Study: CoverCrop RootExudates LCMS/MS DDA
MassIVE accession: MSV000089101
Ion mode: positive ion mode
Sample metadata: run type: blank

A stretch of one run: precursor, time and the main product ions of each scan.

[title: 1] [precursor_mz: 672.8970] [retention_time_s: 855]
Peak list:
mz=428.340 height=100
mz=333.225 height=63
mz=178.111 height=53
mz=501.480 height=31
mz=613.585 height=28
mz=632.379 height=22
mz=638.536 height=21
mz=611.571 height=20
mz=608.401 height=18
mz=211.097 height=17
mz=453.352 height=17
mz=129.051 height=17
mz=176.112 height=17
mz=438.240 height=17

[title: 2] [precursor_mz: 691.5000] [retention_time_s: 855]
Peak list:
mz=629.625 height=100
mz=255.230 height=85
mz=632.538 height=71
mz=673.497 height=66
mz=628.476 height=56
mz=181.082 height=41
mz=488.377 height=41
mz=633.543 height=39
mz=662.435 height=39
mz=659.419 height=37
mz=664.425 height=34
mz=234.126 height=32
mz=241.146 height=32
mz=435.281 height=32
mz=477.318 height=32
mz=580.363 height=32
mz=634.579 height=32
mz=481.427 height=31
mz=503.391 height=31
mz=530.285 height=31

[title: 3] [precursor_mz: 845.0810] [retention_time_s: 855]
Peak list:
mz=845.091 height=100
mz=783.701 height=10
mz=492.235 height=4
mz=653.035 height=4
mz=282.277 height=4
mz=706.150 height=4
mz=823.217 height=4
mz=660.431 height=3
mz=708.461 height=3
mz=295.103 height=3
mz=547.421 height=3
mz=575.405 height=3
mz=727.284 height=3
mz=742.938 height=3
mz=827.673 height=3
mz=785.645 height=3
mz=823.567 height=3

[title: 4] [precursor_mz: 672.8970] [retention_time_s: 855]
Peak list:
mz=438.520 height=100
mz=455.358 height=98
mz=599.537 height=86
mz=614.518 height=86
mz=199.086 height=63
mz=650.709 height=63
mz=306.073 height=60
mz=141.128 height=56
mz=161.132 height=56
mz=413.286 height=56
mz=163.151 height=54
mz=459.965 height=49
mz=470.309 height=49
mz=583.542 height=49
mz=615.530 height=49
mz=267.125 height=47
mz=318.193 height=47
mz=559.489 height=47
mz=461.401 height=44
mz=462.201 height=44
mz=573.532 height=44
mz=395.241 height=42
mz=459.292 height=42
mz=501.474 height=42

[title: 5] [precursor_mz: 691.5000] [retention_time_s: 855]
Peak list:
mz=463.314 height=100
mz=115.078 height=78
mz=115.115 height=64
mz=630.541 height=58
mz=211.097 height=52
mz=449.287 height=52
mz=447.395 height=48
mz=462.328 height=48
mz=647.503 height=48
mz=477.310 height=42
mz=545.458 height=42
mz=182.085 height=40
mz=496.371 height=40
mz=629.609 height=40
mz=531.620 height=38
mz=175.103 height=36
mz=450.324 height=36
mz=503.391 height=36
mz=602.576 height=36
mz=633.516 height=36

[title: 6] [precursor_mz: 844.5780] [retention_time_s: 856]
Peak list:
mz=844.576 height=100
mz=540.844 height=7
mz=449.304 height=4
mz=537.229 height=3
mz=743.666 height=3
mz=123.084 height=3
mz=556.565 height=3
mz=644.503 height=3
mz=492.431 height=2
mz=803.473 height=2
mz=125.088 height=2
mz=157.111 height=2
mz=642.550 height=2

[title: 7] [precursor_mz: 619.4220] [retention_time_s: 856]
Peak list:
mz=488.993 height=100
mz=125.019 height=64
mz=163.152 height=64
mz=269.256 height=64
mz=431.097 height=64
mz=602.532 height=64
mz=602.588 height=64
mz=366.332 height=56
mz=129.089 height=51
mz=583.536 height=51
mz=189.161 height=49
mz=137.062 height=46
mz=377.247 height=46
mz=563.957 height=46

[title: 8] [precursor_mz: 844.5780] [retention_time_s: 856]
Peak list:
mz=844.580 height=100
mz=713.292 height=4
mz=361.272 height=4
mz=221.087 height=4
mz=771.607 height=2
mz=784.680 height=2
mz=450.400 height=2
mz=467.299 height=2
mz=605.502 height=2
mz=707.133 height=2
mz=710.616 height=2
mz=730.597 height=2
mz=829.831 height=2

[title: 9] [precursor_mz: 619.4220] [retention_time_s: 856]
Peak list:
mz=181.086 height=100
mz=583.594 height=92
mz=167.139 height=87
mz=233.228 height=85
mz=579.302 height=74
mz=515.467 height=72
mz=394.333 height=62
mz=560.510 height=59
mz=579.440 height=59
mz=293.185 height=54
mz=248.242 height=51
mz=319.269 height=51
mz=536.984 height=46
mz=559.467 height=46
mz=596.951 height=46

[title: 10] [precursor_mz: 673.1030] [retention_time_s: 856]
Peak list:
mz=673.109 height=100
mz=530.442 height=25
mz=530.284 height=21
mz=559.505 height=16
mz=661.794 height=16
mz=577.472 height=15
mz=527.392 height=14
mz=543.434 height=14
mz=588.365 height=14
mz=267.209 height=14
mz=640.059 height=14
mz=163.147 height=12
mz=415.289 height=12
mz=613.564 height=12
mz=614.555 height=12
mz=545.254 height=11
mz=628.378 height=11
mz=134.103 height=11
mz=437.256 height=11
mz=496.446 height=11
mz=501.464 height=11
mz=509.456 height=11
mz=590.390 height=11
mz=599.543 height=11

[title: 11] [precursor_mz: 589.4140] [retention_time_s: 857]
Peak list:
mz=193.085 height=100
mz=393.205 height=97
mz=391.901 height=94
mz=549.438 height=81
mz=327.175 height=68
mz=359.938 height=58
mz=478.299 height=58

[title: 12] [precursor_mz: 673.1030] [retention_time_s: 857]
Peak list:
mz=499.462 height=100
mz=613.511 height=66
mz=540.489 height=49
mz=403.280 height=38
mz=611.560 height=38
mz=465.565 height=34
mz=167.141 height=32
mz=495.821 height=32
mz=571.937 height=32
mz=572.952 height=32
mz=631.401 height=32
mz=236.105 height=30
mz=621.231 height=30
mz=302.219 height=29
mz=590.992 height=29
mz=612.578 height=28
mz=613.567 height=28
mz=131.068 height=27
mz=501.471 height=27
mz=658.577 height=27
mz=555.922 height=26
mz=232.133 height=24
mz=519.409 height=24
mz=543.510 height=24
mz=591.945 height=24
mz=427.305 height=23
mz=559.497 height=23
mz=509.456 height=22
mz=531.382 height=22
mz=615.542 height=22

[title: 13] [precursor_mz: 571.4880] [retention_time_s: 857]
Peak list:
mz=571.486 height=100
mz=145.082 height=24
mz=371.230 height=10
mz=362.340 height=10
mz=341.191 height=8
mz=134.097 height=8
mz=313.205 height=8
mz=455.269 height=7
mz=531.285 height=7
mz=133.083 height=7
mz=209.039 height=7

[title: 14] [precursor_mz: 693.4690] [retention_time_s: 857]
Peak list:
mz=223.817 height=100
mz=578.508 height=80
mz=373.276 height=78
mz=519.534 height=76
mz=595.583 height=65
mz=630.507 height=57
mz=658.568 height=57
mz=487.421 height=52
mz=59.061 height=48
mz=311.273 height=48
mz=621.407 height=43
mz=676.597 height=43
mz=502.407 height=41
mz=609.419 height=41
mz=238.183 height=39
mz=339.217 height=39
mz=542.981 height=39
mz=545.447 height=39
mz=605.412 height=39

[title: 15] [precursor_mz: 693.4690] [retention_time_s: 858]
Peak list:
mz=373.954 height=100
mz=665.443 height=84
mz=174.160 height=67
mz=576.421 height=65
mz=286.955 height=58
mz=685.710 height=56
mz=518.554 height=54
mz=549.400 height=51
mz=263.206 height=49
mz=634.486 height=49
mz=238.185 height=47
mz=465.482 height=47
mz=507.875 height=47
mz=617.991 height=47
mz=388.712 height=44
mz=149.135 height=42
mz=306.165 height=42
mz=410.260 height=42

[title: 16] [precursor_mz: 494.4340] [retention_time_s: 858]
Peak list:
mz=196.134 height=100
mz=114.053 height=60
mz=197.134 height=19
mz=283.186 height=15
mz=196.146 height=14
mz=168.151 height=10
mz=111.880 height=6
mz=123.119 height=6
mz=383.134 height=5
mz=214.147 height=5
mz=87.044 height=4
mz=95.083 height=4
mz=115.043 height=4
mz=166.150 height=4
mz=100.108 height=4
mz=274.164 height=4
mz=86.055 height=4
mz=91.922 height=4

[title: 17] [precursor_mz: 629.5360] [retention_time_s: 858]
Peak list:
mz=123.082 height=100
mz=131.074 height=74
mz=541.537 height=71
mz=569.980 height=62
mz=571.529 height=59
mz=233.022 height=56
mz=611.345 height=56
mz=611.485 height=53

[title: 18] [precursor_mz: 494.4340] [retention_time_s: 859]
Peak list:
mz=196.137 height=100
mz=114.055 height=60
mz=114.062 height=40
mz=115.060 height=16
mz=86.061 height=8
mz=335.188 height=6
mz=100.109 height=5
mz=96.054 height=5
mz=435.178 height=4
mz=87.038 height=4
mz=152.088 height=4
mz=95.086 height=3
mz=192.993 height=3
mz=295.092 height=3
mz=367.214 height=3
mz=85.100 height=3
mz=196.115 height=3
mz=198.008 height=3
mz=183.175 height=3
mz=245.043 height=3

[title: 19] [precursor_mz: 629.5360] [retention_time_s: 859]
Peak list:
mz=461.417 height=100
mz=321.244 height=97
mz=447.910 height=83
mz=557.511 height=81
mz=174.149 height=69
mz=598.497 height=69
mz=279.188 height=67
mz=612.587 height=58
mz=445.982 height=56
mz=519.023 height=56
mz=552.447 height=56
mz=163.152 height=50
mz=429.264 height=50

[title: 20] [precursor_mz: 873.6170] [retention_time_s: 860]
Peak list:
mz=629.419 height=100
mz=803.605 height=96
mz=784.197 height=89
mz=474.372 height=86
mz=661.417 height=86
mz=113.108 height=75
mz=705.442 height=75
mz=815.663 height=71
mz=687.788 height=68
mz=101.077 height=64
mz=591.886 height=64
mz=833.662 height=64

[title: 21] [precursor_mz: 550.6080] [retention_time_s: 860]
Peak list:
mz=550.611 height=100
mz=231.102 height=41
mz=384.301 height=31
mz=462.388 height=16
mz=137.130 height=13
mz=509.384 height=13
mz=174.124 height=12
mz=384.375 height=12
mz=503.308 height=12

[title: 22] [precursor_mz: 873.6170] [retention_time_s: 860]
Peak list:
mz=873.607 height=100
mz=707.289 height=10
mz=101.073 height=9
mz=523.467 height=9
mz=636.057 height=6
mz=603.409 height=5
mz=463.222 height=4
mz=554.728 height=4
mz=790.568 height=4
mz=840.566 height=4
mz=784.309 height=4

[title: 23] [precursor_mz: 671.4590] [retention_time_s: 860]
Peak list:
mz=133.084 height=100
mz=636.516 height=72
mz=509.457 height=69
mz=413.303 height=54
mz=284.988 height=50
mz=613.504 height=46
mz=427.306 height=41
mz=557.076 height=41
mz=648.908 height=40
mz=635.510 height=38
mz=550.125 height=34
mz=399.291 height=29
mz=459.294 height=29
mz=175.106 height=28
mz=566.851 height=25
mz=671.460 height=24
mz=136.119 height=22
mz=239.151 height=22
mz=515.448 height=22
mz=600.296 height=22
mz=539.377 height=21
mz=634.508 height=21
mz=426.380 height=20
mz=481.471 height=20
mz=185.081 height=19
mz=285.234 height=19
mz=310.202 height=19
mz=433.326 height=19
mz=455.354 height=19
mz=467.319 height=19
mz=509.474 height=19

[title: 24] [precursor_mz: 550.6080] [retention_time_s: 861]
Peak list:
mz=206.060 height=100
mz=366.268 height=100
mz=141.089 height=87
mz=255.064 height=80
mz=297.958 height=80
mz=365.843 height=80
mz=384.198 height=80
mz=468.420 height=67
mz=488.244 height=67
mz=160.079 height=63
mz=468.955 height=63
mz=426.330 height=60
mz=516.521 height=60

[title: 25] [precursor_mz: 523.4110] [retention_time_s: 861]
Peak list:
mz=453.207 height=100
mz=233.116 height=76
mz=256.237 height=73
mz=239.218 height=43
mz=247.167 height=40
mz=275.170 height=40
mz=271.304 height=38
mz=269.265 height=35
mz=335.170 height=35
mz=257.220 height=32
mz=255.244 height=30

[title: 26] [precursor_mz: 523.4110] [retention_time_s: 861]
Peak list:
mz=133.090 height=100
mz=254.186 height=76
mz=257.223 height=76
mz=272.257 height=57
mz=123.121 height=47
mz=164.114 height=47
mz=437.750 height=47
mz=239.227 height=45
mz=441.962 height=36
mz=507.292 height=36
mz=95.086 height=34
mz=223.064 height=34
mz=67.055 height=33
mz=285.295 height=33
mz=441.802 height=33
mz=496.263 height=33
mz=421.214 height=31

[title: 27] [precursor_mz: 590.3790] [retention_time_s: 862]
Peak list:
mz=471.304 height=100
mz=533.244 height=96
mz=204.182 height=88
mz=256.074 height=88
mz=549.376 height=88
mz=107.973 height=81
mz=133.081 height=81
mz=457.312 height=77
mz=252.125 height=73
mz=95.087 height=69
mz=325.270 height=69
mz=479.460 height=69
mz=563.190 height=69
mz=590.370 height=69

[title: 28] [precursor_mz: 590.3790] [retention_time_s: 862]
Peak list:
mz=127.080 height=100
mz=421.152 height=100
mz=156.187 height=79
mz=548.440 height=79
mz=363.189 height=75
mz=500.291 height=75
mz=165.088 height=71
mz=437.220 height=71
mz=528.497 height=68
mz=253.294 height=64
mz=352.056 height=64
mz=458.279 height=64
mz=503.473 height=64
mz=518.392 height=64

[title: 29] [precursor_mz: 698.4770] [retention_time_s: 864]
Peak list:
mz=698.483 height=100
mz=311.299 height=5
mz=653.482 height=5
mz=106.030 height=4
mz=614.485 height=4
mz=513.032 height=4
mz=386.301 height=3
mz=537.493 height=3
mz=153.161 height=3
mz=610.561 height=3
mz=467.231 height=3
mz=640.459 height=3
mz=657.492 height=3
mz=658.476 height=3
mz=677.452 height=3

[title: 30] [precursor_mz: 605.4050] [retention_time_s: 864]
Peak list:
mz=605.406 height=100
mz=569.529 height=8
mz=137.133 height=7
mz=595.206 height=7
mz=369.246 height=7
mz=438.230 height=7
mz=403.342 height=6
mz=493.198 height=6
mz=223.200 height=6
mz=313.270 height=5
mz=316.960 height=5
mz=523.904 height=5
mz=531.320 height=5

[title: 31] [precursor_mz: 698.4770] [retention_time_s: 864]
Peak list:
mz=698.485 height=100
mz=545.303 height=13
mz=311.312 height=13
mz=613.449 height=11
mz=496.258 height=10
mz=410.129 height=10
mz=359.143 height=8
mz=500.302 height=8
mz=616.974 height=8
mz=389.269 height=7
mz=235.131 height=6
mz=232.176 height=6
mz=674.835 height=6
mz=101.093 height=5
mz=255.027 height=5
mz=657.461 height=5
mz=590.934 height=5
mz=564.970 height=4
mz=341.202 height=4
mz=537.345 height=4
mz=555.364 height=4
mz=662.514 height=4
mz=680.405 height=4

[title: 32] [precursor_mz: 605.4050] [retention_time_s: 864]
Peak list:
mz=527.473 height=100
mz=252.176 height=63
mz=551.332 height=61
mz=569.492 height=51
mz=317.087 height=49
mz=571.442 height=46

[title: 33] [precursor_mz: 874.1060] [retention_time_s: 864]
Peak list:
mz=874.099 height=100
mz=442.129 height=4
mz=656.376 height=4
mz=744.601 height=3
mz=442.305 height=3
mz=632.911 height=3
mz=813.698 height=3
mz=522.910 height=2
mz=753.504 height=2
mz=857.785 height=2
mz=269.104 height=2
mz=657.902 height=2
mz=837.625 height=2

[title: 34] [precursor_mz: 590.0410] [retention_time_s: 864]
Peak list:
mz=588.497 height=100
mz=85.101 height=96
mz=240.075 height=96
mz=356.899 height=92
mz=206.945 height=84
mz=232.987 height=80
mz=505.204 height=76
mz=502.464 height=72
mz=572.495 height=72

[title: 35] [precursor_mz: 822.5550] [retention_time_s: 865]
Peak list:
mz=822.558 height=100
mz=550.347 height=13
mz=775.508 height=8
mz=694.486 height=7
mz=723.671 height=6
mz=463.361 height=6
mz=251.172 height=6
mz=309.284 height=6
mz=724.655 height=6
mz=226.162 height=5
mz=127.146 height=5
mz=268.166 height=5
mz=83.091 height=5
mz=244.154 height=5
mz=676.544 height=5
mz=808.531 height=5

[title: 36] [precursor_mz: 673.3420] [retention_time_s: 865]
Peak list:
mz=185.084 height=100
mz=613.561 height=90
mz=384.313 height=86
mz=574.113 height=68
mz=427.322 height=64
mz=587.564 height=56
mz=414.303 height=54
mz=613.578 height=54
mz=559.502 height=52
mz=585.560 height=52
mz=638.514 height=50
mz=205.122 height=48
mz=234.159 height=48
mz=414.290 height=48
mz=415.294 height=48
mz=577.423 height=48
mz=611.588 height=48
mz=613.539 height=46
mz=461.282 height=44
mz=137.135 height=40
mz=285.239 height=40
mz=315.236 height=40
mz=420.269 height=40
mz=510.512 height=40
mz=574.531 height=40
mz=627.350 height=40
mz=272.240 height=38
mz=588.554 height=38
mz=615.530 height=38
mz=633.404 height=38
mz=315.275 height=36
mz=573.534 height=36

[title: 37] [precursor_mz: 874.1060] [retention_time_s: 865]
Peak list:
mz=874.099 height=100
mz=215.069 height=8
mz=161.117 height=4
mz=793.514 height=4
mz=632.471 height=4
mz=569.354 height=3
mz=224.127 height=3
mz=379.161 height=3
mz=857.944 height=3
mz=585.224 height=3
mz=673.111 height=3
mz=595.485 height=3
mz=859.995 height=3
mz=479.130 height=2
mz=651.999 height=2
mz=271.119 height=2
mz=810.588 height=2

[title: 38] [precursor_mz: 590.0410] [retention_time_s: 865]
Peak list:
mz=394.792 height=100
mz=514.652 height=53
mz=295.092 height=51
mz=107.965 height=49
mz=191.180 height=49
mz=342.226 height=47
mz=491.320 height=44

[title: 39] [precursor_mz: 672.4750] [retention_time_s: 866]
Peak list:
mz=185.082 height=100
mz=509.463 height=93
mz=413.286 height=53
mz=510.467 height=49
mz=133.084 height=37
mz=418.361 height=30
mz=428.296 height=28
mz=367.286 height=26
mz=632.575 height=26
mz=594.092 height=24
mz=572.518 height=20
mz=150.062 height=19
mz=365.065 height=19
mz=285.239 height=17
mz=309.179 height=17
mz=427.294 height=17
mz=505.354 height=17
mz=523.479 height=17
mz=559.509 height=17
mz=573.524 height=17

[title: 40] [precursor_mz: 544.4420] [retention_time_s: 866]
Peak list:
mz=517.315 height=100
mz=105.071 height=87
mz=109.098 height=52
mz=504.366 height=52
mz=177.086 height=43
mz=397.197 height=41
mz=474.278 height=41
mz=313.096 height=39
mz=498.421 height=39
